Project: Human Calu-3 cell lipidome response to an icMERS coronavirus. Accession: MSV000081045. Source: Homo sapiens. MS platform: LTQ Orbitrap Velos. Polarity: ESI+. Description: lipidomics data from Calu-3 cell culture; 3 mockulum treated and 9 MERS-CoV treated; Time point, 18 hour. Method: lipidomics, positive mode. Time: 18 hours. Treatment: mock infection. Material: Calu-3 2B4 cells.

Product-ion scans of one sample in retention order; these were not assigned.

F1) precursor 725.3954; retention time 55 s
| m/z | rel. int. |
|---|---|
| 333.1477 | 20 |
| 340.0355 | 60 |
| 479.1937 | 22 |
| 609.5233 | 32 |
| 682.5032 | 45 |
| 683.8026 | 17 |
| 698.5854 | 37 |
| 707.3644 | 100 |
| 708.5416 | 47 |
| 715.9479 | 38 |

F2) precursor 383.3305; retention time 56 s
| m/z | rel. int. |
|---|---|
| 109.1364 | 21 |
| 285.1909 | 40 |
| 323.1337 | 11 |
| 324.0450 | 12 |
| 328.1562 | 10 |
| 338.7647 | 19 |
| 348.2659 | 20 |
| 365.2502 | 100 |
| 366.1432 | 14 |
| 366.9872 | 12 |

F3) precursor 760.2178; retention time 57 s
| m/z | rel. int. |
|---|---|
| 280.9894 | 68 |
| 282.0817 | 43 |
| 417.0444 | 33 |
| 429.0756 | 27 |
| 504.1528 | 40 |
| 505.2050 | 100 |
| 575.6522 | 23 |
| 720.4172 | 29 |
| 725.1580 | 23 |
| 742.8517 | 66 |

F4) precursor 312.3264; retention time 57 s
| m/z | rel. int. |
|---|---|
| 181.0822 | 14 |
| 230.0758 | 13 |
| 245.1906 | 16 |
| 253.1603 | 15 |
| 257.3127 | 28 |
| 269.1971 | 16 |
| 270.0280 | 21 |
| 271.2601 | 58 |
| 294.2579 | 100 |
| 295.1930 | 59 |

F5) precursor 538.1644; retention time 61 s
| m/z | rel. int. |
|---|---|
| 281.1052 | 9 |
| 283.1693 | 16 |
| 285.1953 | 4 |
| 299.0606 | 7 |
| 301.0628 | 8 |
| 400.4272 | 7 |
| 478.9994 | 7 |
| 492.8641 | 13 |
| 505.1883 | 36 |
| 521.0468 | 100 |

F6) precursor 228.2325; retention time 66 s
| m/z | rel. int. |
|---|---|
| 125.9807 | 22 |
| 129.0302 | 21 |
| 164.8861 | 28 |
| 169.9832 | 24 |
| 182.0430 | 14 |
| 184.0065 | 21 |
| 193.2110 | 34 |
| 210.1997 | 27 |
| 211.1520 | 15 |
| 228.2361 | 100 |

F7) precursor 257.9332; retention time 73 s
| m/z | rel. int. |
|---|---|
| 145.1705 | 52 |
| 161.0374 | 45 |
| 185.1362 | 32 |
| 186.0247 | 100 |
| 188.0044 | 53 |
| 208.2545 | 48 |
| 214.1677 | 79 |
| 214.9369 | 68 |
| 222.0523 | 27 |
| 223.1628 | 15 |

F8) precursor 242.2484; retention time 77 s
| m/z | rel. int. |
|---|---|
| 127.8913 | 15 |
| 153.8451 | 50 |
| 155.0055 | 22 |
| 182.1626 | 25 |
| 183.0790 | 86 |
| 184.0547 | 32 |
| 210.1691 | 16 |
| 224.1443 | 82 |
| 225.2501 | 100 |
| 225.8625 | 22 |

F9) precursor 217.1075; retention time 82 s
| m/z | rel. int. |
|---|---|
| 111.0789 | 16 |
| 114.9483 | 6 |
| 133.0721 | 6 |
| 155.0336 | 76 |
| 156.0250 | 6 |
| 163.0383 | 8 |
| 173.1031 | 68 |
| 189.0523 | 10 |
| 199.0092 | 100 |
| 200.1015 | 14 |

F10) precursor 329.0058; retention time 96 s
| m/z | rel. int. |
|---|---|
| 99.0485 | 5 |
| 175.0937 | 11 |
| 203.0667 | 6 |
| 247.0774 | 5 |
| 251.0002 | 59 |
| 253.0363 | 100 |
| 284.2991 | 5 |
| 310.3691 | 5 |
| 311.2937 | 16 |
| 312.2721 | 5 |

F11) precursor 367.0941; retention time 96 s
| m/z | rel. int. |
|---|---|
| 191.1340 | 7 |
| 195.1290 | 7 |
| 251.1046 | 8 |
| 253.1693 | 9 |
| 279.3418 | 9 |
| 307.1857 | 9 |
| 308.8905 | 100 |
| 322.9424 | 31 |
| 339.9895 | 44 |
| 349.2035 | 58 |

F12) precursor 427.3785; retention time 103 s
| m/z | rel. int. |
|---|---|
| 111.0170 | 8 |
| 128.9084 | 20 |
| 185.0449 | 12 |
| 269.1488 | 100 |
| 269.7679 | 6 |
| 287.2694 | 23 |
| 315.2565 | 16 |
| 328.8764 | 16 |
| 409.0174 | 12 |
| 409.8237 | 7 |

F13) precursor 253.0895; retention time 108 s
| m/z | rel. int. |
|---|---|
| 83.1151 | 18 |
| 129.0473 | 23 |
| 161.0885 | 17 |
| 169.0951 | 20 |
| 179.0983 | 16 |
| 195.0992 | 16 |
| 197.1038 | 14 |
| 210.9695 | 28 |
| 217.2183 | 18 |
| 235.2195 | 100 |

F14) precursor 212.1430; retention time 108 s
| m/z | rel. int. |
|---|---|
| 127.1299 | 11 |
| 135.0334 | 10 |
| 143.9903 | 13 |
| 148.1834 | 12 |
| 150.1127 | 18 |
| 151.0577 | 11 |
| 153.1439 | 22 |
| 159.1930 | 16 |
| 194.0597 | 100 |
| 195.1143 | 47 |

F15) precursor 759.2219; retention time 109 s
| m/z | rel. int. |
|---|---|
| 270.1599 | 23 |
| 281.0471 | 48 |
| 282.1069 | 72 |
| 298.8340 | 18 |
| 429.1570 | 21 |
| 503.1523 | 22 |
| 504.1909 | 100 |
| 605.8259 | 24 |
| 731.4544 | 20 |
| 740.9667 | 20 |

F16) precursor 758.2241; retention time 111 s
| m/z | rel. int. |
|---|---|
| 281.0767 | 77 |
| 299.0058 | 20 |
| 340.9926 | 16 |
| 429.1580 | 54 |
| 445.0703 | 13 |
| 486.6830 | 11 |
| 503.1555 | 100 |
| 673.9362 | 16 |
| 740.7998 | 16 |
| 741.7646 | 12 |

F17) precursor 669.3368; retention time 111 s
| m/z | rel. int. |
|---|---|
| 295.1396 | 56 |
| 438.6931 | 23 |
| 589.0662 | 18 |
| 606.8200 | 19 |
| 609.2663 | 14 |
| 640.2084 | 16 |
| 642.8433 | 16 |
| 652.4109 | 100 |
| 653.1032 | 21 |
| 660.7017 | 31 |

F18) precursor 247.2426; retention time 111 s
| m/z | rel. int. |
|---|---|
| 124.1079 | 100 |
| 135.1091 | 38 |
| 149.0896 | 40 |
| 165.0729 | 36 |
| 177.0366 | 22 |
| 186.8622 | 48 |
| 191.1627 | 51 |
| 201.0707 | 28 |
| 229.1953 | 92 |
| 230.1636 | 29 |

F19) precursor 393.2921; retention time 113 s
| m/z | rel. int. |
|---|---|
| 148.9365 | 22 |
| 203.1684 | 21 |
| 280.2537 | 31 |
| 281.3222 | 35 |
| 295.0226 | 33 |
| 307.9640 | 52 |
| 309.1269 | 28 |
| 333.0412 | 30 |
| 375.2022 | 100 |
| 376.2872 | 45 |

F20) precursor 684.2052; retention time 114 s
| m/z | rel. int. |
|---|---|
| 341.0278 | 13 |
| 355.1052 | 21 |
| 429.0638 | 100 |
| 445.2477 | 5 |
| 447.7660 | 7 |
| 508.0315 | 7 |
| 648.6563 | 5 |
| 662.8502 | 8 |
| 665.9521 | 6 |
| 666.8475 | 12 |

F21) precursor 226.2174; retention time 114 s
| m/z | rel. int. |
|---|---|
| 109.1117 | 17 |
| 137.0299 | 13 |
| 166.1779 | 21 |
| 167.1760 | 34 |
| 168.1025 | 16 |
| 182.0620 | 10 |
| 184.8550 | 19 |
| 185.9128 | 14 |
| 208.1389 | 42 |
| 209.1968 | 100 |

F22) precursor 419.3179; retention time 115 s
| m/z | rel. int. |
|---|---|
| 127.1281 | 33 |
| 261.1791 | 15 |
| 275.1727 | 99 |
| 337.0544 | 33 |
| 359.1420 | 30 |
| 359.8496 | 24 |
| 394.3316 | 21 |
| 401.0212 | 100 |
| 401.9882 | 24 |
| 402.9305 | 17 |

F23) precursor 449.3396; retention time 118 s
| m/z | rel. int. |
|---|---|
| 309.0135 | 31 |
| 373.0388 | 48 |
| 376.2771 | 29 |
| 386.8795 | 30 |
| 389.2570 | 100 |
| 393.1932 | 24 |
| 406.0609 | 93 |
| 431.2424 | 89 |
| 431.9678 | 44 |
| 433.1142 | 50 |

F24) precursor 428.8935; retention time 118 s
| m/z | rel. int. |
|---|---|
| 208.9938 | 10 |
| 269.1906 | 8 |
| 270.2493 | 11 |
| 287.2698 | 9 |
| 318.8859 | 100 |
| 341.0475 | 84 |
| 384.9291 | 11 |
| 406.3633 | 10 |
| 410.0786 | 8 |
| 411.1839 | 10 |

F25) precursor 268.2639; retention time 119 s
| m/z | rel. int. |
|---|---|
| 126.1036 | 6 |
| 142.0631 | 5 |
| 149.0907 | 5 |
| 150.0315 | 5 |
| 157.1759 | 8 |
| 212.1591 | 5 |
| 218.2064 | 6 |
| 233.2574 | 30 |
| 250.2796 | 17 |
| 251.1579 | 100 |

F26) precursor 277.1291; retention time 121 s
| m/z | rel. int. |
|---|---|
| 123.0762 | 27 |
| 189.9799 | 25 |
| 202.9235 | 63 |
| 205.2225 | 14 |
| 221.2267 | 14 |
| 229.1033 | 24 |
| 230.9489 | 20 |
| 235.2497 | 15 |
| 259.0891 | 100 |
| 260.2272 | 79 |

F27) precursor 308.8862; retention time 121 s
| m/z | rel. int. |
|---|---|
| 117.1314 | 17 |
| 165.0278 | 19 |
| 175.1695 | 20 |
| 183.1767 | 13 |
| 199.0976 | 14 |
| 225.1079 | 18 |
| 250.1784 | 15 |
| 267.0983 | 13 |
| 281.2343 | 17 |
| 291.2715 | 100 |

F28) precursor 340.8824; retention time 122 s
| m/z | rel. int. |
|---|---|
| 219.2048 | 15 |
| 230.8607 | 19 |
| 235.0412 | 37 |
| 251.0273 | 13 |
| 281.0417 | 32 |
| 299.1027 | 19 |
| 306.2018 | 13 |
| 315.8410 | 17 |
| 323.2200 | 100 |
| 325.2104 | 24 |

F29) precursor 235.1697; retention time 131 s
| m/z | rel. int. |
|---|---|
| 95.0750 | 11 |
| 124.0331 | 12 |
| 125.0547 | 10 |
| 128.9187 | 21 |
| 137.0445 | 11 |
| 175.1610 | 19 |
| 179.0977 | 100 |
| 189.0158 | 7 |
| 217.1499 | 95 |
| 217.8824 | 13 |

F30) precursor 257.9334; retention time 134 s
| m/z | rel. int. |
|---|---|
| 120.0313 | 10 |
| 150.1295 | 17 |
| 198.1920 | 22 |
| 198.9655 | 11 |
| 200.1886 | 23 |
| 201.1541 | 25 |
| 216.0965 | 13 |
| 234.9317 | 9 |
| 241.1714 | 100 |
| 241.8456 | 10 |

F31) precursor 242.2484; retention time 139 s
| m/z | rel. int. |
|---|---|
| 124.9969 | 6 |
| 141.0287 | 8 |
| 181.0945 | 9 |
| 188.2336 | 7 |
| 197.9528 | 9 |
| 201.8690 | 22 |
| 206.2396 | 7 |
| 207.2548 | 21 |
| 224.1881 | 43 |
| 225.1509 | 100 |

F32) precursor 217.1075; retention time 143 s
| m/z | rel. int. |
|---|---|
| 111.1305 | 15 |
| 155.0534 | 79 |
| 155.9601 | 16 |
| 160.9451 | 6 |
| 173.0536 | 100 |
| 175.9659 | 12 |
| 189.0621 | 10 |
| 199.1331 | 92 |
| 200.0794 | 16 |
| 217.1094 | 7 |

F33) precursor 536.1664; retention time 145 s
| m/z | rel. int. |
|---|---|
| 147.0663 | 9 |
| 149.0452 | 41 |
| 221.0852 | 12 |
| 281.0518 | 100 |
| 299.0616 | 64 |
| 326.9689 | 11 |
| 341.0163 | 10 |
| 344.9778 | 17 |
| 359.0274 | 10 |
| 415.0384 | 45 |

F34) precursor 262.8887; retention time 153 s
| m/z | rel. int. |
|---|---|
| 142.9388 | 45 |
| 164.9208 | 100 |
| 262.8888 | 11 |

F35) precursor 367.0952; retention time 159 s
| m/z | rel. int. |
|---|---|
| 113.9834 | 5 |
| 159.9691 | 100 |
| 208.0321 | 22 |
| 231.9925 | 5 |
| 335.1196 | 17 |

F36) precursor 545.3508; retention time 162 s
| m/z | rel. int. |
|---|---|
| 372.9259 | 15 |
| 411.1048 | 13 |
| 425.0902 | 14 |
| 482.3871 | 19 |
| 487.4015 | 19 |
| 510.1771 | 17 |
| 527.3759 | 100 |
| 528.3922 | 20 |
| 536.8043 | 38 |
| 537.4293 | 19 |

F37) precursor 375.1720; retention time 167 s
| m/z | rel. int. |
|---|---|
| 263.0471 | 46 |
| 319.1096 | 100 |
| 375.1725 | 60 |

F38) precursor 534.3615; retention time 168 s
| m/z | rel. int. |
|---|---|
| 321.1127 | 3 |
| 375.1707 | 14 |
| 376.1758 | 70 |
| 377.1783 | 92 |
| 432.2381 | 43 |
| 433.2411 | 100 |
| 488.3030 | 7 |
| 489.3037 | 44 |
| 534.3630 | 7 |

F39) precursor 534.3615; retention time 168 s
| m/z | rel. int. |
|---|---|
| 432.2441 | 12 |
| 433.2488 | 17 |
| 487.4321 | 4 |
| 488.3908 | 39 |
| 489.3191 | 100 |

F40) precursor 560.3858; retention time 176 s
| m/z | rel. int. |
|---|---|
| 479.4373 | 19 |
| 481.3263 | 17 |
| 487.1945 | 45 |
| 497.3935 | 70 |
| 515.2813 | 99 |
| 525.2426 | 27 |
| 542.5810 | 89 |
| 543.3394 | 100 |
| 549.0657 | 16 |
| 551.9943 | 43 |

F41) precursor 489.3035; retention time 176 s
| m/z | rel. int. |
|---|---|
| 319.1093 | 7 |
| 320.1132 | 25 |
| 321.1157 | 23 |
| 375.1723 | 12 |
| 376.1755 | 61 |
| 377.1785 | 100 |
| 433.2401 | 9 |

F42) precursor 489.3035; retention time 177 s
| m/z | rel. int. |
|---|---|
| 376.1580 | 7 |
| 377.1755 | 11 |
| 431.3631 | 3 |
| 432.2614 | 31 |
| 433.2281 | 100 |
| 480.7175 | 3 |

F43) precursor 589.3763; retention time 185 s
| m/z | rel. int. |
|---|---|
| 365.3421 | 20 |
| 395.3050 | 21 |
| 526.3902 | 19 |
| 544.2756 | 29 |
| 548.2123 | 43 |
| 554.4431 | 32 |
| 571.5049 | 100 |
| 572.4297 | 35 |
| 580.6533 | 44 |
| 581.5155 | 17 |

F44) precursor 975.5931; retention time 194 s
| m/z | rel. int. |
|---|---|
| 320.0680 | 10 |
| 375.1490 | 51 |
| 376.1642 | 46 |
| 377.1356 | 18 |
| 431.2179 | 33 |
| 432.2501 | 50 |
| 433.2649 | 17 |
| 487.3701 | 54 |
| 488.3220 | 100 |
| 489.3013 | 54 |

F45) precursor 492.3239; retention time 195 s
| m/z | rel. int. |
|---|---|
| 418.3401 | 3 |
| 436.2656 | 13 |
| 437.2609 | 54 |
| 474.3477 | 19 |
| 475.3293 | 100 |

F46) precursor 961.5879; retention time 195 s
| m/z | rel. int. |
|---|---|
| 251.0481 | 9 |
| 263.0475 | 5 |
| 307.1098 | 28 |
| 319.1093 | 37 |
| 331.1080 | 4 |
| 363.1719 | 45 |
| 375.1730 | 100 |
| 465.2626 | 5 |
| 531.2610 | 23 |
| 774.5148 | 4 |

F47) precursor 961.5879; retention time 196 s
| m/z | rel. int. |
|---|---|
| 363.2212 | 11 |
| 375.1351 | 61 |
| 419.2680 | 27 |
| 431.3112 | 41 |
| 475.4024 | 27 |
| 487.3459 | 100 |
| 531.2860 | 21 |
| 813.0338 | 16 |
| 879.4726 | 100 |
| 880.4727 | 32 |

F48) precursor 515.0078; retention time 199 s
| m/z | rel. int. |
|---|---|
| 104.9922 | 32 |
| 186.9956 | 100 |
| 268.9988 | 44 |

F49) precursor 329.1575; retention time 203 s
| m/z | rel. int. |
|---|---|
| 122.9714 | 14 |
| 136.9345 | 23 |
| 181.0771 | 24 |
| 183.0271 | 22 |
| 195.0588 | 22 |
| 197.0338 | 43 |
| 250.9861 | 8 |
| 252.9525 | 10 |
| 255.1150 | 100 |
| 269.1146 | 15 |

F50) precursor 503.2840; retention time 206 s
| m/z | rel. int. |
|---|---|
| 181.1081 | 17 |
| 195.0606 | 69 |
| 253.0994 | 52 |
| 311.1858 | 94 |
| 369.3163 | 41 |
| 371.2812 | 16 |
| 429.3554 | 100 |
| 485.2379 | 22 |
| 486.1048 | 19 |
| 494.0641 | 16 |

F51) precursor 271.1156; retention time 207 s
| m/z | rel. int. |
|---|---|
| 112.9793 | 39 |
| 123.0494 | 32 |
| 137.0498 | 60 |
| 139.0653 | 70 |
| 140.1497 | 21 |
| 171.1194 | 23 |
| 183.1189 | 24 |
| 197.0752 | 100 |
| 211.1711 | 23 |
| 253.2328 | 54 |

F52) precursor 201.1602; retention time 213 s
| m/z | rel. int. |
|---|---|
| 74.0791 | 100 |
| 102.1181 | 21 |
| 114.0542 | 32 |
| 123.1080 | 16 |
| 138.0472 | 100 |
| 156.0129 | 45 |
| 168.0546 | 32 |
| 171.1102 | 51 |
| 183.0667 | 46 |
| 184.1375 | 28 |

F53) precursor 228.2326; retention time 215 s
| m/z | rel. int. |
|---|---|
| 88.0539 | 39 |
| 120.9333 | 20 |
| 149.9758 | 31 |
| 169.0158 | 60 |
| 170.1261 | 50 |
| 182.0617 | 55 |
| 192.1449 | 44 |
| 210.1907 | 83 |
| 211.0298 | 100 |
| 211.9143 | 23 |

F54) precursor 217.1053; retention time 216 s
| m/z | rel. int. |
|---|---|
| 111.1384 | 9 |
| 129.0237 | 7 |
| 135.1652 | 4 |
| 148.0772 | 5 |
| 155.1200 | 86 |
| 156.1473 | 7 |
| 159.1378 | 34 |
| 171.9731 | 6 |
| 173.1360 | 96 |
| 199.1226 | 100 |

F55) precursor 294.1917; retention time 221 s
| m/z | rel. int. |
|---|---|
| 100.1262 | 14 |
| 113.0827 | 12 |
| 170.1348 | 29 |
| 195.1226 | 33 |
| 210.1300 | 13 |
| 231.1862 | 27 |
| 234.9547 | 16 |
| 238.1031 | 22 |
| 276.1543 | 56 |
| 277.1779 | 100 |

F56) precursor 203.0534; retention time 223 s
| m/z | rel. int. |
|---|---|
| 102.0909 | 16 |
| 103.0945 | 18 |
| 113.0683 | 12 |
| 161.0961 | 18 |
| 162.0343 | 36 |
| 175.0760 | 23 |
| 188.8819 | 12 |
| 203.0535 | 100 |

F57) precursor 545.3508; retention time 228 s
| m/z | rel. int. |
|---|---|
| 294.3055 | 17 |
| 338.1364 | 31 |
| 341.1344 | 35 |
| 411.8900 | 13 |
| 485.4327 | 22 |
| 487.3442 | 84 |
| 501.1746 | 23 |
| 527.3746 | 100 |
| 528.3333 | 23 |
| 536.8686 | 76 |

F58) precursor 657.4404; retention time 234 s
| m/z | rel. int. |
|---|---|
| 171.1006 | 65 |
| 544.3853 | 14 |
| 545.2667 | 18 |
| 569.2799 | 16 |
| 600.4082 | 19 |
| 601.3773 | 100 |
| 639.4332 | 25 |
| 640.4044 | 15 |
| 641.4280 | 15 |
| 645.9053 | 16 |

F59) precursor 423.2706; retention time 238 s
| m/z | rel. int. |
|---|---|
| 255.1600 | 16 |
| 281.0521 | 15 |
| 292.2365 | 26 |
| 329.0787 | 17 |
| 347.2334 | 100 |
| 349.1310 | 18 |
| 363.3163 | 23 |
| 365.2798 | 58 |
| 405.4253 | 64 |
| 414.8512 | 36 |

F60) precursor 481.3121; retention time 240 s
| m/z | rel. int. |
|---|---|
| 122.9865 | 17 |
| 210.0695 | 16 |
| 215.2019 | 20 |
| 387.2740 | 30 |
| 405.2828 | 100 |
| 423.3191 | 59 |
| 463.3018 | 26 |
| 464.3931 | 20 |
| 472.8324 | 48 |
| 473.4520 | 20 |

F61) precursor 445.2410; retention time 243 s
| m/z | rel. int. |
|---|---|
| 180.9662 | 35 |
| 195.0032 | 60 |
| 239.2224 | 14 |
| 253.1160 | 43 |
| 255.0954 | 14 |
| 311.2249 | 23 |
| 313.1262 | 66 |
| 371.2118 | 100 |
| 385.2589 | 65 |
| 429.1482 | 50 |

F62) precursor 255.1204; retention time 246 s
| m/z | rel. int. |
|---|---|
| 122.9576 | 45 |
| 136.9918 | 27 |
| 138.1074 | 11 |
| 140.1019 | 23 |
| 181.0895 | 91 |
| 195.1092 | 100 |
| 197.1356 | 7 |
| 219.2351 | 10 |
| 237.1408 | 55 |
| 238.1413 | 9 |

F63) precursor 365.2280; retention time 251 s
| m/z | rel. int. |
|---|---|
| 123.0067 | 13 |
| 174.1122 | 99 |
| 232.2262 | 13 |
| 301.1197 | 11 |
| 302.2662 | 23 |
| 305.2367 | 11 |
| 307.1986 | 11 |
| 320.1666 | 100 |
| 347.2433 | 68 |
| 348.2213 | 15 |

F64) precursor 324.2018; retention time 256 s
| m/z | rel. int. |
|---|---|
| 121.8928 | 46 |
| 136.0147 | 37 |
| 137.9951 | 40 |
| 181.0867 | 46 |
| 194.1152 | 52 |
| 239.7958 | 40 |
| 267.1208 | 100 |
| 289.1801 | 65 |
| 307.1902 | 78 |
| 309.2687 | 40 |

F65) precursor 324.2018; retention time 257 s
| m/z | rel. int. |
|---|---|
| 193.1117 | 38 |
| 279.1855 | 20 |
| 288.2728 | 16 |
| 289.2644 | 24 |
| 290.2182 | 55 |
| 292.0896 | 16 |
| 293.3080 | 16 |
| 306.1954 | 90 |
| 307.1730 | 100 |
| 308.2554 | 36 |

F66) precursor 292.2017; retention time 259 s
| m/z | rel. int. |
|---|---|
| 143.0686 | 15 |
| 152.9729 | 6 |
| 170.1369 | 13 |
| 180.2263 | 7 |
| 209.1023 | 28 |
| 239.2744 | 10 |
| 247.1963 | 11 |
| 257.2030 | 31 |
| 274.2607 | 56 |
| 275.2133 | 100 |

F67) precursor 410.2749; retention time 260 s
| m/z | rel. int. |
|---|---|
| 97.0549 | 31 |
| 101.0527 | 26 |
| 123.0576 | 45 |
| 141.0564 | 35 |
| 295.1678 | 53 |
| 313.2928 | 39 |
| 329.2059 | 68 |
| 347.1567 | 100 |
| 365.2057 | 22 |
| 392.3908 | 85 |

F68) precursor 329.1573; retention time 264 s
| m/z | rel. int. |
|---|---|
| 122.9422 | 11 |
| 136.9704 | 24 |
| 181.0158 | 22 |
| 183.0033 | 23 |
| 195.0568 | 21 |
| 197.0549 | 50 |
| 253.0621 | 9 |
| 255.1189 | 100 |
| 269.1390 | 16 |
| 311.3079 | 7 |

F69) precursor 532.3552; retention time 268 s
| m/z | rel. int. |
|---|---|
| 319.1095 | 4 |
| 375.1722 | 100 |
| 431.2346 | 83 |
| 487.2972 | 29 |
| 532.3558 | 5 |

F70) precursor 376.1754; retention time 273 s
| m/z | rel. int. |
|---|---|
| 264.0378 | 4 |
| 294.9488 | 5 |
| 313.2587 | 9 |
| 319.0900 | 25 |
| 320.0875 | 100 |
| 321.1122 | 6 |
| 341.2686 | 8 |
| 358.0862 | 9 |
| 359.1244 | 90 |
| 376.1728 | 9 |

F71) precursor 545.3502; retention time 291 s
| m/z | rel. int. |
|---|---|
| 255.1136 | 34 |
| 295.1652 | 36 |
| 353.1742 | 93 |
| 411.3409 | 28 |
| 413.4220 | 28 |
| 425.3473 | 27 |
| 429.3315 | 40 |
| 471.2904 | 85 |
| 527.2413 | 100 |
| 528.2994 | 51 |

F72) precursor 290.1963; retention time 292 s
| m/z | rel. int. |
|---|---|
| 135.0802 | 4 |
| 147.0811 | 4 |
| 161.0958 | 10 |
| 163.1127 | 5 |
| 170.1176 | 7 |
| 237.1632 | 4 |
| 245.1891 | 11 |
| 255.1745 | 21 |
| 272.2016 | 6 |
| 273.1852 | 100 |

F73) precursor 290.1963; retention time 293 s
| m/z | rel. int. |
|---|---|
| 127.0089 | 5 |
| 169.0965 | 5 |
| 171.0200 | 13 |
| 218.1913 | 5 |
| 227.1236 | 16 |
| 237.2531 | 9 |
| 255.1620 | 24 |
| 272.1889 | 28 |
| 273.1468 | 100 |
| 274.1746 | 5 |

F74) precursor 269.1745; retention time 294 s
| m/z | rel. int. |
|---|---|
| 95.0854 | 19 |
| 105.0333 | 16 |
| 109.1012 | 37 |
| 123.1170 | 50 |
| 163.1484 | 21 |
| 165.1640 | 38 |
| 195.0995 | 18 |
| 196.1338 | 16 |
| 209.1540 | 37 |
| 269.1715 | 100 |

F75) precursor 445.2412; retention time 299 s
| m/z | rel. int. |
|---|---|
| 181.0326 | 18 |
| 195.0385 | 54 |
| 253.0739 | 49 |
| 255.2010 | 15 |
| 311.1628 | 34 |
| 313.1643 | 53 |
| 327.1770 | 15 |
| 371.2069 | 100 |
| 385.2841 | 57 |
| 429.0626 | 37 |

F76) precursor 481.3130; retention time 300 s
| m/z | rel. int. |
|---|---|
| 123.0985 | 13 |
| 157.1288 | 30 |
| 369.3236 | 24 |
| 387.2619 | 43 |
| 405.2314 | 100 |
| 421.3068 | 10 |
| 423.4259 | 71 |
| 463.3266 | 32 |
| 464.3705 | 12 |
| 473.1696 | 13 |

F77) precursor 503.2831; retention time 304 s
| m/z | rel. int. |
|---|---|
| 195.0029 | 60 |
| 239.0535 | 16 |
| 253.0864 | 63 |
| 297.2246 | 15 |
| 311.1656 | 69 |
| 369.1962 | 43 |
| 371.2131 | 45 |
| 383.2571 | 15 |
| 429.2707 | 100 |
| 443.3187 | 39 |

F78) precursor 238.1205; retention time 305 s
| m/z | rel. int. |
|---|---|
| 156.0649 | 100 |
| 180.0999 | 24 |
| 203.1375 | 10 |
| 220.0937 | 22 |
| 221.0645 | 44 |

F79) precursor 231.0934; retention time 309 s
| m/z | rel. int. |
|---|---|
| 135.1252 | 17 |
| 161.0719 | 16 |
| 169.0793 | 19 |
| 173.1705 | 16 |
| 175.0852 | 100 |
| 185.1600 | 23 |
| 189.1370 | 42 |
| 203.1605 | 76 |
| 213.1238 | 78 |
| 214.1011 | 94 |

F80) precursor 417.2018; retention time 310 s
| m/z | rel. int. |
|---|---|
| 197.0634 | 23 |
| 211.1950 | 35 |
| 255.2198 | 21 |
| 313.3220 | 23 |
| 329.3440 | 38 |
| 359.2127 | 37 |
| 372.3959 | 56 |
| 381.3438 | 100 |
| 399.2681 | 96 |
| 400.4061 | 47 |

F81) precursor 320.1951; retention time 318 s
| m/z | rel. int. |
|---|---|
| 99.0700 | 4 |
| 184.9660 | 3 |
| 237.0548 | 6 |
| 245.1199 | 4 |
| 263.0620 | 5 |
| 263.9886 | 12 |
| 285.1026 | 7 |
| 302.2170 | 16 |
| 303.1598 | 29 |
| 320.1982 | 100 |

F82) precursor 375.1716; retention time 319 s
| m/z | rel. int. |
|---|---|
| 263.0471 | 46 |
| 319.1096 | 100 |
| 375.1726 | 57 |

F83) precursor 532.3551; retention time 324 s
| m/z | rel. int. |
|---|---|
| 319.1092 | 4 |
| 375.1722 | 100 |
| 431.2346 | 87 |
| 487.2973 | 32 |
| 532.3549 | 5 |

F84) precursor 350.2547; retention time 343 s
| m/z | rel. int. |
|---|---|
| 194.1916 | 18 |
| 220.1418 | 9 |
| 224.1772 | 10 |
| 250.1642 | 18 |
| 266.2832 | 11 |
| 292.1630 | 100 |
| 305.3058 | 14 |
| 318.2202 | 13 |
| 332.2993 | 77 |
| 333.2895 | 18 |

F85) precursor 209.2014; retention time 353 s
| m/z | rel. int. |
|---|---|
| 122.9657 | 66 |
| 135.1130 | 11 |
| 148.9990 | 60 |
| 151.0622 | 7 |
| 153.0786 | 10 |
| 163.1304 | 11 |
| 165.0750 | 6 |
| 167.0631 | 10 |
| 173.1364 | 7 |
| 191.0905 | 100 |

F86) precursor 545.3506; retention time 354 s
| m/z | rel. int. |
|---|---|
| 237.1892 | 44 |
| 295.1711 | 48 |
| 299.2462 | 41 |
| 311.2055 | 69 |
| 353.3242 | 60 |
| 425.2339 | 55 |
| 429.3698 | 100 |
| 471.4193 | 100 |
| 485.5315 | 45 |
| 527.4803 | 85 |

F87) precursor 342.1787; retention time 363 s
| m/z | rel. int. |
|---|---|
| 91.0875 | 74 |
| 92.0599 | 43 |
| 220.2076 | 36 |
| 236.0497 | 59 |
| 250.0638 | 34 |
| 296.2392 | 27 |
| 297.1855 | 34 |
| 307.3605 | 34 |
| 324.1768 | 100 |
| 325.1691 | 66 |

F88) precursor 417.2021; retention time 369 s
| m/z | rel. int. |
|---|---|
| 140.1191 | 18 |
| 339.8886 | 19 |
| 343.3138 | 25 |
| 371.3810 | 21 |
| 372.3104 | 77 |
| 381.3017 | 100 |
| 383.3973 | 16 |
| 399.3604 | 89 |
| 400.3319 | 32 |
| 409.1038 | 18 |

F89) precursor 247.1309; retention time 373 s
| m/z | rel. int. |
|---|---|
| 125.0201 | 15 |
| 134.9850 | 12 |
| 148.9592 | 21 |
| 177.0961 | 12 |
| 187.1773 | 13 |
| 189.0592 | 12 |
| 201.0272 | 26 |
| 205.1181 | 16 |
| 219.0216 | 100 |
| 229.0800 | 99 |

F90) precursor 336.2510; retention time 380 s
| m/z | rel. int. |
|---|---|
| 251.2356 | 3 |
| 252.0898 | 49 |
| 276.2602 | 3 |
| 277.2527 | 3 |
| 300.2647 | 4 |
| 304.2705 | 7 |
| 308.3189 | 19 |
| 318.1906 | 100 |
| 319.2824 | 15 |

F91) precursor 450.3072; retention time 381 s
| m/z | rel. int. |
|---|---|
| 147.1168 | 3 |
| 148.1210 | 5 |
| 163.0158 | 5 |
| 260.9930 | 28 |
| 261.9951 | 7 |
| 292.2026 | 15 |
| 337.0242 | 70 |
| 338.0275 | 100 |
| 393.0873 | 27 |
| 394.0902 | 86 |

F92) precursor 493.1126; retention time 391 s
| m/z | rel. int. |
|---|---|
| 292.3186 | 29 |
| 293.2268 | 38 |
| 348.3860 | 29 |
| 392.4014 | 100 |
| 393.3437 | 64 |
| 394.3605 | 44 |
| 433.2809 | 32 |
| 435.3742 | 53 |
| 475.4448 | 66 |
| 476.3988 | 88 |

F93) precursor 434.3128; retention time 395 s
| m/z | rel. int. |
|---|---|
| 320.9619 | 5 |
| 323.0065 | 9 |
| 333.1746 | 100 |
| 371.2073 | 7 |
| 376.2551 | 41 |
| 389.2205 | 63 |
| 392.2582 | 10 |
| 399.2698 | 7 |
| 416.2226 | 19 |
| 417.3301 | 20 |

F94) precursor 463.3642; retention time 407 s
| m/z | rel. int. |
|---|---|
| 376.2989 | 100 |
| 387.3758 | 4 |
| 405.3806 | 5 |
| 445.4904 | 17 |
| 446.2848 | 16 |

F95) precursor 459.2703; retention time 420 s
| m/z | rel. int. |
|---|---|
| 211.1798 | 14 |
| 339.2885 | 19 |
| 360.1633 | 19 |
| 377.2780 | 17 |
| 401.2729 | 21 |
| 403.2330 | 22 |
| 423.3307 | 15 |
| 427.3675 | 17 |
| 441.2196 | 100 |
| 442.2764 | 55 |

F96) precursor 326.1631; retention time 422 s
| m/z | rel. int. |
|---|---|
| 175.0750 | 6 |
| 243.2239 | 23 |
| 251.0338 | 60 |
| 267.3010 | 8 |
| 281.2678 | 21 |
| 284.2590 | 15 |
| 290.2933 | 10 |
| 291.2068 | 16 |
| 308.2971 | 100 |
| 309.2457 | 57 |

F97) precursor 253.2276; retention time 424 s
| m/z | rel. int. |
|---|---|
| 123.0499 | 9 |
| 137.1114 | 6 |
| 177.0869 | 7 |
| 193.0339 | 6 |
| 195.1516 | 11 |
| 211.1122 | 8 |
| 217.0878 | 24 |
| 225.1651 | 13 |
| 235.1062 | 100 |
| 236.1463 | 14 |

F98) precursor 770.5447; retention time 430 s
| m/z | rel. int. |
|---|---|
| 245.1713 | 75 |
| 316.0015 | 73 |
| 395.3401 | 86 |
| 531.4485 | 66 |
| 609.4144 | 86 |
| 697.7402 | 77 |
| 703.9442 | 100 |
| 708.3552 | 85 |
| 753.3323 | 76 |
| 762.4212 | 75 |

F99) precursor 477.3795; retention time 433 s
| m/z | rel. int. |
|---|---|
| 102.0945 | 100 |
| 164.9191 | 4 |
| 376.3119 | 43 |
| 377.2980 | 17 |
| 378.3384 | 32 |
| 420.4323 | 7 |
| 421.3999 | 13 |
| 432.2950 | 8 |
| 459.4079 | 6 |
| 460.3590 | 5 |

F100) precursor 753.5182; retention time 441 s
| m/z | rel. int. |
|---|---|
| 109.9756 | 3 |
| 376.2602 | 61 |
| 377.2634 | 100 |
| 378.2658 | 49 |
| 388.9208 | 3 |

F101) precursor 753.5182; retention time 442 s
| m/z | rel. int. |
|---|---|
| 376.2621 | 57 |
| 377.2734 | 100 |
| 378.2515 | 60 |

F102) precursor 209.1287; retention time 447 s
| m/z | rel. int. |
|---|---|
| 57.0343 | 61 |
| 125.0281 | 25 |
| 125.9936 | 100 |
| 149.0016 | 17 |
| 151.1411 | 8 |
| 153.1467 | 11 |
| 163.0908 | 14 |
| 181.0569 | 19 |
| 191.1125 | 98 |
| 192.0313 | 13 |

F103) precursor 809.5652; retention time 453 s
| m/z | rel. int. |
|---|---|
| 208.0750 | 45 |
| 422.2671 | 37 |
| 433.7276 | 27 |
| 434.4162 | 100 |
| 490.4309 | 34 |
| 625.7458 | 40 |
| 676.6913 | 26 |
| 723.6168 | 35 |
| 745.9496 | 28 |
| 747.3853 | 38 |

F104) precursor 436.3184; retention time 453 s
| m/z | rel. int. |
|---|---|
| 128.9534 | 10 |
| 209.1178 | 11 |
| 310.3714 | 7 |
| 324.8907 | 9 |
| 376.2600 | 16 |
| 377.2627 | 100 |
| 378.2627 | 23 |
| 436.3184 | 60 |

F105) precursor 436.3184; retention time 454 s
| m/z | rel. int. |
|---|---|
| 209.0287 | 8 |
| 377.2739 | 21 |
| 378.2536 | 4 |
| 418.2751 | 13 |
| 419.2666 | 100 |

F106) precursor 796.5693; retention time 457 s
| m/z | rel. int. |
|---|---|
| 376.3370 | 64 |
| 398.3640 | 100 |
| 399.4028 | 99 |
| 421.3915 | 91 |
| 578.7797 | 51 |
| 611.6284 | 59 |
| 735.3121 | 57 |
| 738.2413 | 65 |
| 753.7186 | 91 |
| 778.5588 | 82 |

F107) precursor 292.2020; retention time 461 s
| m/z | rel. int. |
|---|---|
| 170.0786 | 9 |
| 180.1726 | 9 |
| 194.1779 | 5 |
| 209.0722 | 88 |
| 210.0733 | 32 |
| 219.2018 | 7 |
| 247.2670 | 4 |
| 257.2061 | 22 |
| 274.2635 | 36 |
| 275.2041 | 100 |

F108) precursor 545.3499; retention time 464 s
| m/z | rel. int. |
|---|---|
| 169.9720 | 81 |
| 376.3279 | 100 |
| 413.3323 | 40 |
| 429.3058 | 24 |
| 457.4561 | 31 |
| 471.3779 | 22 |
| 485.4237 | 88 |
| 527.4081 | 81 |
| 528.3488 | 50 |
| 536.9227 | 20 |

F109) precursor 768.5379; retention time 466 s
| m/z | rel. int. |
|---|---|
| 310.3156 | 19 |
| 361.1384 | 16 |
| 376.3533 | 56 |
| 393.4402 | 100 |
| 398.2485 | 23 |
| 465.4441 | 14 |
| 670.7093 | 31 |
| 709.3833 | 20 |
| 750.6071 | 29 |
| 751.6493 | 70 |

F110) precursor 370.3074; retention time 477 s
| m/z | rel. int. |
|---|---|
| 117.9976 | 3 |
| 121.9039 | 3 |
| 128.9534 | 5 |
| 141.9996 | 3 |
| 195.0365 | 9 |
| 265.7422 | 3 |
| 312.7595 | 3 |
| 332.2213 | 7 |
| 334.2356 | 100 |

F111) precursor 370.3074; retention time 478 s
| m/z | rel. int. |
|---|---|
| 294.9640 | 5 |
| 310.2336 | 6 |
| 311.3001 | 7 |
| 325.2623 | 7 |
| 327.0439 | 5 |
| 334.2099 | 100 |
| 335.2664 | 24 |
| 352.3489 | 20 |
| 353.2902 | 17 |
| 355.0423 | 11 |

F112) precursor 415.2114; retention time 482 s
| m/z | rel. int. |
|---|---|
| 91.0778 | 4 |
| 118.9630 | 100 |
| 126.9189 | 7 |
| 132.9990 | 6 |
| 277.1326 | 9 |
| 295.0800 | 24 |
| 397.2815 | 7 |

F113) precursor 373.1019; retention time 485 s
| m/z | rel. int. |
|---|---|
| 292.1134 | 13 |
| 310.2360 | 29 |
| 313.2204 | 21 |
| 318.0914 | 13 |
| 335.3540 | 29 |
| 337.2468 | 23 |
| 341.3179 | 16 |
| 355.1564 | 100 |
| 356.1907 | 57 |
| 357.1548 | 53 |

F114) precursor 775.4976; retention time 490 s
| m/z | rel. int. |
|---|---|
| 398.2515 | 57 |
| 399.2419 | 100 |
| 400.2344 | 56 |

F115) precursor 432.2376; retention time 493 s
| m/z | rel. int. |
|---|---|
| 98.9840 | 100 |
| 208.9525 | 9 |
| 210.9500 | 13 |
| 319.1096 | 10 |
| 320.1131 | 25 |
| 331.1309 | 43 |
| 375.1705 | 9 |
| 376.1757 | 52 |
| 387.1938 | 17 |
| 415.9377 | 5 |

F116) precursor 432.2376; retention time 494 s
| m/z | rel. int. |
|---|---|
| 320.9491 | 18 |
| 322.9408 | 17 |
| 375.2486 | 25 |
| 376.1964 | 100 |
| 377.2218 | 3 |
| 387.2619 | 29 |
| 397.4298 | 4 |
| 414.3400 | 8 |
| 415.3162 | 23 |

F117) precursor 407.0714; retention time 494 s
| m/z | rel. int. |
|---|---|
| 304.1657 | 10 |
| 305.1694 | 5 |
| 306.1812 | 13 |
| 307.1849 | 6 |
| 322.1817 | 7 |
| 322.2125 | 20 |
| 323.2167 | 8 |
| 376.2601 | 69 |
| 390.2686 | 3 |
| 407.0735 | 100 |

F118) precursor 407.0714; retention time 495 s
| m/z | rel. int. |
|---|---|
| 304.1972 | 27 |
| 305.2344 | 18 |
| 306.2375 | 22 |
| 307.2148 | 20 |
| 322.2436 | 30 |
| 323.2184 | 18 |
| 371.3808 | 7 |
| 376.2614 | 96 |
| 389.3470 | 25 |
| 390.3336 | 100 |
